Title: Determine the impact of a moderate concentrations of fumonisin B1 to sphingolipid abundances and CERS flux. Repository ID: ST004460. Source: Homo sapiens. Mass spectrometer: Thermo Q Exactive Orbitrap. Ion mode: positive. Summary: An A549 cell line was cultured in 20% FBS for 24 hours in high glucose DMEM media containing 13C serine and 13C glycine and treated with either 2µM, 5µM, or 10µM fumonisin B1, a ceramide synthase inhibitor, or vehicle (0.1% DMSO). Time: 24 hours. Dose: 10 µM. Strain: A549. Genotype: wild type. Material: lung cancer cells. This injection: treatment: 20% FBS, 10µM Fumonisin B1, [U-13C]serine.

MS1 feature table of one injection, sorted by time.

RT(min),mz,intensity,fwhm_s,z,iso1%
6.22,442.353,2.2e5,10,1,26
6.22,620.438,1.7e5,5,1,34
6.22,259.191,1.7e5,17,-,-
6.22,327.253,1.6e5,16,1,24
6.22,425.327,1.5e5,12,1,24
6.22,254.248,1.4e5,6,-,-
6.23,244.227,1.4e5,6,-,-
6.24,230.248,7.4e5,6,1,15
6.25,325.159,3.9e5,6,1,24
6.25,498.401,3.8e5,10,1,23
6.25,355.225,1.4e5,6,-,-
6.26,576.412,2.2e5,5,1,39
6.26,236.113,1.8e5,41,-,-
6.26,440.268,1.4e5,5,-,-
6.27,421.233,2.5e5,5,1,20
6.27,305.211,1.5e5,5,-,-
6.27,388.343,1.3e5,101,-,-
6.28,289.154,4.0e5,6,-,-
6.28,313.144,2.7e5,5,-,-
6.28,251.143,2.2e5,8,-,-
6.28,298.347,1.3e5,7,1,23
6.29,564.320,7.5e5,4,1,23
6.29,546.310,4.8e5,5,1,25
6.29,586.302,2.6e5,5,1,27
6.29,304.290,1.4e5,5,1,21
6.29,581.347,1.2e5,5,-,-
6.29,378.249,1.6e5,6,1,20
6.30,454.374,3.3e5,10,1,21
6.30,511.281,3.1e5,5,1,24
6.30,361.222,3.1e5,6,1,18
6.30,316.285,1.3e5,20,-,-
6.31,390.171,7.6e5,5,1,26
6.31,407.197,4.7e5,5,1,24
6.31,412.152,1.6e5,5,1,29
6.33,301.141,4.5e5,9,1,15
6.33,532.385,2.5e5,5,1,24
6.34,343.133,3.1e5,5,1,21
6.34,397.238,1.6e5,8,1,30
6.34,664.347,1.3e5,4,1,34
6.34,388.306,1.2e5,16,-,-
6.35,374.291,3.2e5,6,1,19
6.35,273.185,2.0e5,7,1,20
6.37,313.159,5.5e5,8,1,24
6.38,339.290,1.1e6,6,1,22
6.38,356.316,3.9e5,6,1,21
6.38,410.348,3.0e5,10,-,-
6.38,488.359,2.8e5,5,1,28
6.38,321.279,1.5e5,8,1,23
6.38,430.353,1.4e5,11,-,-
6.38,251.201,1.3e5,9,-,-
6.39,304.290,1.6e5,5,1,19
6.39,674.506,1.4e5,5,1,37
6.40,476.304,1.4e6,5,1,22
6.40,458.293,5.1e5,5,1,22
6.40,498.286,4.2e5,5,1,23
6.42,353.152,7.2e5,7,1,26
6.42,369.126,1.4e5,6,1,21
6.42,348.196,1.4e5,7,1,29
6.43,295.149,5.2e5,7,1,25
6.43,366.322,1.7e5,10,1,18
6.43,474.310,1.4e5,5,1,27
6.44,393.309,5.6e5,4,1,23
6.44,268.264,2.2e5,5,1,16
6.44,630.480,2.0e5,5,1,40
6.45,444.333,3.1e5,6,1,25
6.45,299.201,2.9e5,7,1,18
6.45,341.269,2.4e5,9,1,21
6.45,358.295,1.5e5,8,1,20
6.46,223.064,4.6e5,6,1,5
6.46,411.094,2.2e5,5,1,22
6.47,389.112,1.6e6,5,1,22
6.47,297.083,7.8e5,5,1,8
6.47,371.102,3.2e5,5,-,-
6.47,406.139,2.6e5,5,1,21
6.47,298.082,1.5e5,5,-,-
6.47,298.274,1.5e5,6,-,-
6.49,308.280,5.0e5,5,1,18
6.49,291.253,4.8e5,5,1,15
6.49,349.181,1.4e6,8,1,19
6.49,261.185,4.2e5,6,1,16
6.49,586.453,3.1e5,5,1,30
6.49,353.305,1.2e5,9,1,26
6.51,345.185,1.5e6,5,1,26
6.51,367.167,1.3e5,5,1,34
6.52,371.163,4.9e5,9,1,19
6.52,400.306,3.0e5,5,1,22
6.53,341.306,7.3e5,6,1,21
6.53,323.295,5.0e5,5,1,21
6.54,332.331,1.0e6,7,1,25
6.54,468.309,4.7e5,4,1,20
6.54,363.287,4.4e5,6,1,20
6.54,315.196,2.3e5,7,1,21
6.54,401.269,2.2e5,7,1,28
6.54,358.332,1.7e5,5,1,20
6.55,542.427,4.5e5,4,1,24
6.56,355.321,2.6e5,6,1,22
6.57,247.227,1.7e6,5,1,14
6.57,264.254,4.3e5,5,1,16
6.57,269.209,3.6e5,5,1,13
6.57,273.206,1.3e5,8,-,-
6.59,356.280,3.2e5,5,1,20
6.59,500.278,2.4e5,5,-,-
6.60,269.248,1.9e5,12,1,20
6.61,498.401,5.3e5,5,1,24
6.63,634.454,1.2e5,6,1,37
6.65,312.254,2.6e5,5,1,16
6.65,356.247,2.5e5,5,1,16
6.68,454.375,6.8e5,5,1,21
6.68,409.332,1.3e5,12,-,-
6.69,313.322,3.3e5,8,1,17
6.69,590.427,1.3e5,7,1,33
6.70,329.317,7.5e5,5,1,20
6.71,329.211,5.0e5,5,1,19
6.71,345.185,1.7e5,5,-,-
6.72,732.548,1.6e5,5,1,44
6.73,500.278,7.0e5,5,1,29
6.75,410.348,7.7e5,5,-,-
6.75,487.356,4.0e5,4,-,-
6.75,313.159,2.6e5,4,1,21
6.75,400.273,1.6e5,4,1,19
6.75,351.326,1.4e5,6,1,25
6.76,403.233,1.3e6,5,1,21
6.76,494.325,5.6e5,9,1,23
6.76,546.401,1.8e5,6,1,30
6.77,688.522,2.3e5,5,1,42
6.77,532.352,1.6e5,5,1,22
6.77,425.215,1.5e5,4,1,23
6.77,304.249,4.9e5,6,-,-
6.77,488.326,2.5e5,4,1,23
6.77,444.300,2.5e5,5,1,19
6.77,425.363,1.3e5,8,1,25
6.78,411.347,2.7e5,8,1,30
6.78,355.285,1.5e5,15,-,-
6.79,287.222,4.9e5,6,1,17
6.80,297.164,7.3e5,6,1,25
6.80,414.358,4.8e5,6,1,27
6.80,397.332,3.9e5,13,1,23
6.80,459.266,2.7e5,4,1,26
6.80,332.201,1.8e5,5,1,22
6.80,419.314,1.5e5,6,1,21
6.82,310.238,5.9e5,5,1,21
6.82,335.254,1.7e5,14,1,17
6.83,366.322,6.4e5,5,1,18
6.83,644.495,3.5e5,5,1,35
6.83,349.295,2.1e5,5,1,22
6.83,502.374,1.8e5,6,-,-
6.83,363.197,7.2e5,7,1,20
6.83,385.179,3.4e5,7,1,19
6.83,517.330,2.3e5,4,-,-
6.83,445.309,2.2e5,4,-,-
6.83,452.278,2.1e5,5,1,27
6.83,400.343,1.6e5,7,1,22
6.83,267.175,1.5e5,4,1,21
6.85,301.216,2.6e5,6,1,19
6.85,269.190,1.5e5,8,1,18
6.89,600.469,4.8e5,5,1,33
6.89,416.337,1.7e5,14,1,23
6.90,299.201,8.1e5,6,1,20
6.90,309.279,2.9e5,6,1,21
6.90,316.227,2.5e5,6,1,21
6.90,348.275,2.4e5,5,1,18
6.90,544.341,3.0e5,5,1,30
6.90,326.378,1.7e5,6,1,24
6.90,458.348,1.3e5,8,1,26
6.91,322.295,5.1e5,5,1,19
6.91,305.269,3.5e5,5,1,19
6.92,509.338,6.3e5,5,1,22
6.92,316.285,3.5e5,6,1,16
6.92,486.350,1.7e5,5,-,-
6.93,482.325,2.1e5,5,1,27
6.93,504.335,1.8e5,4,1,26
6.94,283.263,7.6e5,5,1,18
6.94,311.180,6.8e5,5,1,25
6.94,365.267,3.8e5,4,1,20
6.94,343.285,2.8e5,5,1,21
6.94,265.253,1.9e5,5,1,19
6.95,556.443,6.1e5,5,1,26
6.96,332.321,1.7e5,6,1,21
6.97,592.351,1.4e6,4,1,26
6.97,574.341,7.6e5,4,1,25
6.97,614.333,3.9e5,5,1,26
6.97,609.378,3.3e5,4,1,26
6.97,379.321,1.7e5,6,-,-
6.98,526.294,2.2e5,4,1,36
6.99,289.323,1.4e6,5,1,18
6.99,504.300,5.8e5,5,1,20
6.99,539.312,3.7e5,5,1,25
6.99,524.276,2.0e5,5,1,27
7.00,311.295,1.7e6,5,1,20
7.00,329.316,4.6e5,7,1,19
7.00,328.321,4.2e5,5,1,19
7.00,306.328,3.3e5,6,-,-
7.00,467.291,2.2e5,5,1,18
7.00,746.563,1.4e5,5,1,42
7.01,300.290,6.9e5,6,1,23
7.01,261.243,4.6e5,5,1,16
7.01,282.279,2.7e5,6,1,19
7.01,278.269,1.5e5,4,-,-
7.02,512.417,8.3e5,4,1,26
7.04,568.341,4.1e5,5,1,29
